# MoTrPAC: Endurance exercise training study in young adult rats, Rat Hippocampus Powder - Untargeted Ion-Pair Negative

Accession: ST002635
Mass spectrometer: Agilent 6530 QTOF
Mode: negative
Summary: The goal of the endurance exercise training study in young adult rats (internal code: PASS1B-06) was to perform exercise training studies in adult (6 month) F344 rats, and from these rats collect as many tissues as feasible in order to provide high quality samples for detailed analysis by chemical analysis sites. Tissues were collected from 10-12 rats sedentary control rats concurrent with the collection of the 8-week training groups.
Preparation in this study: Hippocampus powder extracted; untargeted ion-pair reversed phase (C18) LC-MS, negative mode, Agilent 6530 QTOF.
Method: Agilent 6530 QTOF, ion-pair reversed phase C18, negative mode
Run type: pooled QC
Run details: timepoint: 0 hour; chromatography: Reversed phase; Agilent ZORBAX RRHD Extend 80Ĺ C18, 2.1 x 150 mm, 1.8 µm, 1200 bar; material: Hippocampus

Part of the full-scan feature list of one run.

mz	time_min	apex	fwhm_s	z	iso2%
728.042	13.57	1.5e3	35	-	-
676.041	13.57	1.4e3	17	-	-
569.025	13.57	1.3e3	26	-	-
672.038	13.57	1.3e3	21	-	-
694.045	13.57	1.3e3	6	-	-
858.048	13.57	1.3e3	8	-	-
786.043	13.57	1.2e3	12	-	-
617.084	13.57	1.1e3	10	-	-
626.040	13.57	1.1e3	7	-	-
957.040	13.57	1.1e3	10	-	-
787.051	13.59	2.7e3	25	1	99
747.048	13.59	2.5e3	10	-	-
879.056	13.59	1.9e3	15	-	-
510.130	13.59	1.8e3	6	-	-
901.059	13.59	1.6e3	13	-	-
917.053	13.59	1.5e3	26	-	-
840.047	13.59	1.4e3	23	-	-
884.070	13.59	1.3e3	9	-	-
704.050	13.59	1.2e3	20	-	-
749.044	13.61	2.5e3	53	1	85
811.049	13.61	2.4e3	42	1	-
702.057	13.61	2.2e3	9	-	-
799.045	13.61	2.2e3	21	-	-
772.049	13.61	1.7e3	33	-	-
845.058	13.61	1.7e3	15	1	-
885.059	13.61	1.7e3	18	1	-
895.070	13.61	1.6e3	23	-	-
778.043	13.61	1.6e3	9	-	-
917.064	13.61	1.5e3	26	-	-
644.042	13.61	1.4e3	9	-	-
905.061	13.61	1.3e3	27	-	-
623.024	13.61	1.3e3	30	-	-
933.071	13.61	1.2e3	20	-	-
832.066	13.61	1.2e3	9	-	-
951.072	13.61	1.1e3	26	-	-
759.041	13.62	3.0e3	31	-	-
727.045	13.62	2.7e3	8	-	-
795.046	13.62	2.4e3	44	-	-
845.048	13.62	2.2e3	9	-	-
783.049	13.62	2.2e3	33	1	103
835.055	13.62	2.1e3	36	1	-
693.030	13.62	1.9e3	25	-	-
881.062	13.62	1.8e3	35	-	-
818.056	13.62	1.8e3	42	-	-
738.057	13.62	1.7e3	26	-	-
782.042	13.62	1.6e3	19	-	-
949.067	13.62	1.5e3	21	-	-
909.054	13.62	1.4e3	41	-	-
621.032	13.62	1.3e3	12	-	-
804.047	13.62	1.3e3	10	-	-
700.032	13.62	1.2e3	12	-	-
921.043	13.62	1.2e3	4	-	-
931.060	13.62	1.2e3	16	-	-
668.019	13.62	1.0e3	11	-	-
445.199	13.64	3.0e3	7	-	-
791.045	13.64	2.6e3	49	-	-
755.044	13.64	2.4e3	48	1	-
741.042	13.64	2.4e3	20	1	-
879.073	13.64	1.7e3	11	-	-
631.023	13.64	1.6e3	11	-	-
907.067	13.64	1.6e3	20	-	-
752.060	13.64	1.4e3	7	-	-
601.015	13.64	1.2e3	12	-	-
945.054	13.64	1.1e3	9	-	-
775.045	13.66	2.9e3	25	1	-
868.065	13.66	2.7e3	52	1	-
829.052	13.66	2.6e3	41	-	-
767.050	13.66	2.5e3	33	1	-
807.044	13.66	2.4e3	47	1	-
793.043	13.66	2.1e3	24	-	-
825.048	13.66	2.1e3	28	-	-
822.053	13.66	1.9e3	41	-	-
867.064	13.66	1.9e3	31	-	-
687.033	13.66	1.9e3	37	-	-
651.025	13.66	1.7e3	16	-	-
720.033	13.66	1.5e3	20	-	-
746.045	13.66	1.5e3	19	-	-
832.056	13.66	1.4e3	19	-	-
848.068	13.66	1.4e3	6	-	-
744.037	13.66	1.3e3	6	-	-
716.035	13.66	1.3e3	6	-	-
931.074	13.66	1.2e3	11	-	-
609.027	13.66	1.2e3	6	-	-
985.004	13.66	1.2e3	19	-	-
719.085	13.66	1.2e3	9	-	-
682.026	13.66	1.2e3	16	-	-
670.045	13.66	1.0e3	13	-	-
823.052	13.67	2.4e3	25	-	-
737.042	13.67	2.3e3	40	-	-
359.184	13.67	2.3e3	7	-	-
833.054	13.67	2.1e3	40	-	-
817.055	13.67	2.1e3	32	-	-
841.046	13.67	2.1e3	29	1	-
735.049	13.67	2.1e3	14	-	-
851.057	13.67	2.0e3	41	-	-
883.058	13.67	2.0e3	19	-	-
844.066	13.67	1.7e3	16	-	-
796.056	13.67	1.7e3	7	-	-
889.064	13.67	1.6e3	16	-	-
810.050	13.67	1.4e3	14	-	-
774.047	13.67	1.4e3	17	-	-
444.162	13.67	1.3e3	6	-	-
430.293	13.67	1.3e3	6	-	-
653.018	13.67	1.3e3	14	-	-
712.039	13.67	1.3e3	30	-	-
866.046	13.67	1.3e3	8	-	-
1122.997	13.67	1.2e3	36	-	-
646.037	13.67	1.2e3	6	-	-
362.159	13.69	3.3e3	6	-	-
739.043	13.69	2.5e3	33	-	-
713.031	13.69	2.4e3	31	-	-
855.063	13.69	2.2e3	12	-	-
731.031	13.69	2.1e3	20	-	-
789.051	13.69	2.0e3	6	-	-
663.031	13.69	1.9e3	33	-	-
857.055	13.69	1.8e3	39	-	-
619.022	13.69	1.7e3	12	-	-
798.048	13.69	1.6e3	14	-	-
706.042	13.69	1.6e3	36	-	-
770.047	13.69	1.5e3	12	-	-
888.072	13.69	1.4e3	10	-	-
674.048	13.69	1.3e3	4	-	-
654.028	13.69	1.2e3	10	-	-
664.027	13.69	1.2e3	20	-	-
597.008	13.69	1.1e3	8	-	-
821.049	13.71	2.3e3	42	-	-
679.027	13.71	2.3e3	5	-	-
847.055	13.71	2.2e3	34	-	-
831.051	13.71	2.0e3	35	-	-
806.046	13.71	1.9e3	24	-	-
665.031	13.71	1.8e3	18	-	-
647.033	13.71	1.8e3	10	-	-
794.056	13.71	1.6e3	36	-	-
786.056	13.71	1.6e3	39	-	-
766.058	13.71	1.5e3	16	-	-
661.018	13.71	1.4e3	8	-	-
901.068	13.71	1.4e3	5	-	-
830.054	13.71	1.4e3	13	-	-
645.021	13.71	1.3e3	18	-	-
684.042	13.71	1.3e3	8	-	-
903.073	13.71	1.1e3	6	-	-
725.043	13.72	2.4e3	30	-	-
801.049	13.72	2.3e3	42	1	-
729.034	13.72	2.2e3	23	-	-
753.049	13.72	1.9e3	21	-	-
685.044	13.72	1.6e3	7	-	-
744.060	13.72	1.6e3	7	-	-
115.922	13.72	1.2e3	8	-	-
698.040	13.72	1.2e3	13	-	-
874.068	13.72	1.1e3	9	-	-
779.047	13.74	2.6e3	50	-	-
765.045	13.74	2.6e3	34	-	-
809.046	13.74	2.3e3	7	-	-
767.037	13.74	2.1e3	8	-	-
277.181	13.74	2.0e3	8	-	-
760.048	13.74	1.8e3	16	-	-
703.037	13.74	1.7e3	13	-	-
677.032	13.74	1.5e3	8	-	-
732.042	13.74	1.4e3	14	-	-
605.015	13.74	1.2e3	19	-	-
627.020	13.74	1.2e3	17	-	-
712.053	13.74	1.2e3	8	-	-
656.042	13.74	1.0e3	11	-	-
141.017	13.76	4.4e3	8	-	-
757.526	13.76	3.5e3	5	1	-
401.898	13.76	3.0e3	53	-	-
777.043	13.76	2.9e3	27	-	-
796.497	13.76	2.6e3	7	1	-
745.036	13.76	2.6e3	15	-	-
825.055	13.76	2.2e3	27	-	-
687.018	13.76	1.7e3	16	-	-
792.045	13.76	1.7e3	8	-	-
740.045	13.76	1.6e3	37	-	-
738.041	13.76	1.6e3	12	-	-
816.053	13.76	1.6e3	24	-	-
782.481	13.76	1.6e3	10	-	-
599.022	13.76	1.5e3	16	-	-
764.049	13.76	1.4e3	21	-	-
900.068	13.76	1.2e3	26	-	-
928.068	13.76	1.2e3	17	-	-
637.024	13.76	1.2e3	12	-	-
922.056	13.76	1.2e3	25	-	-
934.071	13.76	1.1e3	21	-	-
838.543	13.77	4.2e3	8	1	22
525.343	13.77	3.8e3	7	1	-
995.661	13.77	2.2e3	4	-	-
781.036	13.77	2.0e3	15	1	-
717.028	13.77	2.0e3	10	1	-
804.056	13.77	1.8e3	35	-	-
820.052	13.77	1.7e3	12	-	-
702.036	13.77	1.5e3	10	-	-
880.064	13.77	1.5e3	32	-	-
804.527	13.77	1.5e3	6	-	-
864.063	13.77	1.5e3	18	-	-
635.023	13.77	1.4e3	6	-	-
830.064	13.77	1.4e3	4	-	-
876.069	13.77	1.3e3	28	-	-
862.073	13.77	1.2e3	20	-	-
567.389	13.77	1.2e3	6	-	-
940.002	13.77	1.2e3	9	-	-
832.593	13.77	1.2e3	4	-	-
896.077	13.77	1.0e3	10	-	-
834.055	13.79	1.9e3	35	-	-
835.567	13.79	1.9e3	7	1	-
705.027	13.79	1.9e3	9	-	-
838.056	13.79	1.8e3	25	-	-
743.036	13.79	1.8e3	15	-	-
697.025	13.79	1.8e3	12	-	-
783.054	13.79	1.7e3	5	-	-
824.061	13.79	1.5e3	23	-	-
859.063	13.79	1.5e3	11	-	-
762.053	13.79	1.5e3	8	-	-
734.044	13.79	1.5e3	21	-	-
722.052	13.79	1.4e3	7	-	-
647.028	13.79	1.2e3	9	-	-
918.076	13.79	1.2e3	7	-	-
905.059	13.79	1.2e3	6	-	-
712.413	13.79	1.1e3	7	-	-
930.076	13.79	1.1e3	24	-	-
692.033	13.79	1.0e3	8	-	-
792.055	13.81	1.7e3	27	-	-
854.053	13.81	1.7e3	27	-	-
679.023	13.81	1.6e3	8	-	-
800.055	13.81	1.3e3	12	-	-
752.051	13.81	1.3e3	8	-	-
850.056	13.81	1.2e3	15	-	-
910.069	13.81	1.1e3	7	-	-
629.023	13.81	1.0e3	8	-	-
789.057	13.82	1.7e3	8	-	-
856.062	13.82	1.6e3	31	-	-
850.074	13.82	1.6e3	8	-	-
828.055	13.82	1.3e3	21	-	-
802.060	13.82	1.3e3	14	-	-
846.064	13.82	1.2e3	7	-	-
902.079	13.82	1.2e3	8	-	-
894.062	13.82	1.1e3	22	-	-
892.060	13.82	1.1e3	15	-	-
1041.056	13.82	1.1e3	6	-	-
669.021	13.84	1.5e3	14	-	-
852.060	13.84	1.4e3	28	-	-
810.043	13.84	1.4e3	11	-	-
726.047	13.84	1.3e3	8	-	-
736.055	13.84	1.3e3	6	-	-
633.026	13.84	1.2e3	17	-	-
914.077	13.84	1.2e3	20	-	-
571.854	13.86	2.5e3	46	-	-
797.035	13.86	1.9e3	8	-	-
840.059	13.86	1.6e3	20	-	-
691.025	13.86	1.6e3	14	-	-
778.052	13.86	1.4e3	15	-	-
985.007	13.86	1.3e3	9	-	-
884.057	13.86	1.3e3	33	-	-
716.032	13.86	1.1e3	13	-	-
639.001	13.86	1.0e3	7	-	-
1081.718	13.87	3.7e3	34	-	-
496.307	13.87	2.6e3	11	-	-
701.028	13.87	1.8e3	13	-	-
287.121	13.87	1.8e3	4	-	-
809.053	13.87	1.6e3	9	-	-
862.054	13.87	1.1e3	10	-	-
1155.060	13.87	1.0e3	10	-	-
765.038	13.89	1.8e3	10	-	-
719.032	13.89	1.8e3	10	-	-
882.070	13.89	1.7e3	5	-	-
764.038	13.89	1.3e3	7	-	-
726.038	13.89	1.3e3	9	-	-
857.045	13.89	1.3e3	8	-	-
514.363	13.89	1.2e3	5	-	-
906.068	13.89	1.1e3	17	-	-
468.285	13.89	1.1e3	15	-	-
897.042	13.89	1.0e3	9	-	-
367.213	13.91	3.7e3	7	-	-
713.027	13.91	1.7e3	11	-	-
799.031	13.91	1.6e3	12	-	-
814.073	13.91	1.3e3	12	-	-
820.041	13.91	1.1e3	11	-	-
728.031	13.91	1.1e3	6	-	-
912.066	13.91	1.1e3	8	-	-
551.030	13.91	1.0e3	20	-	-
1065.046	13.91	1.0e3	8	-	-
132.924	13.92	1.9e3	23	-	-
826.046	13.92	1.6e3	21	-	-
675.023	13.92	1.5e3	17	-	-
856.053	13.92	1.4e3	8	-	-
869.053	13.92	1.3e3	18	-	-
1045.027	13.92	1.2e3	7	-	-
711.036	13.92	1.2e3	13	-	-
896.061	13.92	1.1e3	16	-	-
923.053	13.92	1.1e3	12	-	-
554.006	13.92	1.0e3	30	-	-
718.027	13.92	1.0e3	9	-	-
486.876	13.94	2.1e3	64	-	-
770.056	13.94	1.7e3	18	-	-
327.196	13.94	1.5e3	47	-	-
815.046	13.94	1.4e3	12	-	-
836.053	13.94	1.3e3	16	-	-
878.068	13.94	1.2e3	6	-	-
919.028	13.94	1.1e3	17	-	-
870.068	13.94	1.0e3	7	-	-
1167.061	13.96	1.3e3	13	-	-
1000.098	13.96	1.2e3	5	-	-
830.141	13.96	1.0e3	5	-	-
411.250	13.97	3.6e3	6	-	-
1123.011	13.97	1.6e3	22	-	-
1197.066	13.97	1.4e3	10	-	-
872.051	13.97	1.3e3	12	-	-
818.066	13.97	1.2e3	14	-	-
816.054	13.97	1.2e3	6	-	-
1121.053	13.97	1.1e3	9	-	-
831.070	13.97	1.0e3	4	-	-
900.074	13.97	1.0e3	15	-	-
826.786	13.99	4.0e3	64	-	-
741.808	13.99	3.8e3	61	-	-
1169.070	13.99	1.4e3	6	-	-
774.055	13.99	1.4e3	6	-	-
1083.057	13.99	1.3e3	11	-	-
1181.067	13.99	1.3e3	9	-	-
401.338	13.99	1.3e3	8	-	-
987.048	13.99	1.2e3	6	-	-
717.023	13.99	1.1e3	9	-	-
766.052	13.99	1.1e3	5	-	-
546.264	13.99	1.0e3	24	-	-
1181.050	14.01	1.4e3	20	-	-
724.024	14.01	1.3e3	9	-	-
1029.037	14.01	1.2e3	13	-	-
469.280	14.02	1.2e3	14	-	-
1037.038	14.02	1.2e3	7	-	-
1192.073	14.02	1.2e3	10	-	-
844.082	14.02	1.1e3	7	-	-
914.053	14.02	1.1e3	8	-	-
823.043	14.02	1.0e3	9	-	-
744.026	14.02	1.0e3	8	-	-
1151.060	14.04	1.5e3	8	-	-
1107.058	14.04	1.4e3	7	-	-
1087.049	14.04	1.4e3	12	-	-
1047.046	14.04	1.4e3	12	-	-
1101.055	14.04	1.2e3	10	-	-
911.763	14.06	4.2e3	56	-	-
472.259	14.06	1.9e3	25	-	-
1125.056	14.06	1.6e3	10	-	-
1079.040	14.06	1.5e3	6	-	-
1141.047	14.06	1.5e3	15	-	-
1132.060	14.06	1.3e3	11	-	-
402.297	14.06	1.1e3	9	-	-
1136.073	14.06	1.1e3	9	-	-
474.222	14.06	1.1e3	11	-	-
392.290	14.06	1.0e3	8	-	-
989.046	14.06	1.0e3	10	-	-
979.038	14.06	1.0e3	16	-	-
797.027	14.06	1.0e3	5	-	-
391.286	14.07	2.4e3	13	-	-
1021.024	14.07	1.8e3	15	1	-
1151.045	14.07	1.5e3	12	-	-
1065.029	14.07	1.1e3	7	-	-
953.047	14.09	2.2e3	57	1	-
468.283	14.09	1.9e3	13	-	-
1133.038	14.09	1.8e3	5	-	-
1145.046	14.09	1.7e3	14	-	-
1143.048	14.09	1.7e3	10	-	-
1089.035	14.09	1.6e3	17	-	-
1191.056	14.09	1.5e3	28	-	-
1159.050	14.09	1.5e3	18	1	-
1108.067	14.09	1.4e3	11	-	-
1095.054	14.09	1.3e3	15	-	-
1102.054	14.09	1.2e3	9	-	-
1029.055	14.09	1.2e3	19	-	-
1059.046	14.09	1.1e3	20	-	-
975.031	14.09	1.0e3	10	-	-
940.013	14.11	4.0e3	4	-	-
656.831	14.11	3.6e3	40	-	-
1189.061	14.11	2.1e3	16	-	-
1109.049	14.11	2.0e3	8	-	-
1063.038	14.11	1.7e3	13	-	-
1099.051	14.11	1.7e3	15	-	-
1161.045	14.11	1.7e3	8	-	-
1129.049	14.11	1.7e3	19	-	-
1155.049	14.11	1.6e3	16	-	-
1067.042	14.11	1.6e3	14	-	-
1147.058	14.11	1.6e3	10	-	-
1061.048	14.11	1.6e3	13	-	-
1185.064	14.11	1.5e3	13	1	-
1177.055	14.11	1.5e3	19	-	-
1049.046	14.11	1.4e3	4	-	-
1198.065	14.11	1.3e3	11	-	-
977.026	14.11	1.2e3	7	-	-
997.032	14.11	1.2e3	10	-	-
1138.066	14.11	1.1e3	10	-	-
1074.051	14.11	1.0e3	11	-	-
1092.068	14.11	1.0e3	13	-	-
389.309	14.12	2.3e3	11	-	-
1137.048	14.12	2.0e3	17	-	-
1113.057	14.12	1.6e3	16	-	-
1030.044	14.12	1.4e3	10	-	-
1044.059	14.12	1.4e3	18	-	-
1142.073	14.12	1.3e3	5	-	-
1170.060	14.12	1.2e3	16	-	-
992.061	14.12	1.2e3	9	-	-
1122.063	14.12	1.1e3	10	-	-
556.278	14.12	1.1e3	15	-	-
1068.064	14.12	1.1e3	7	-	-
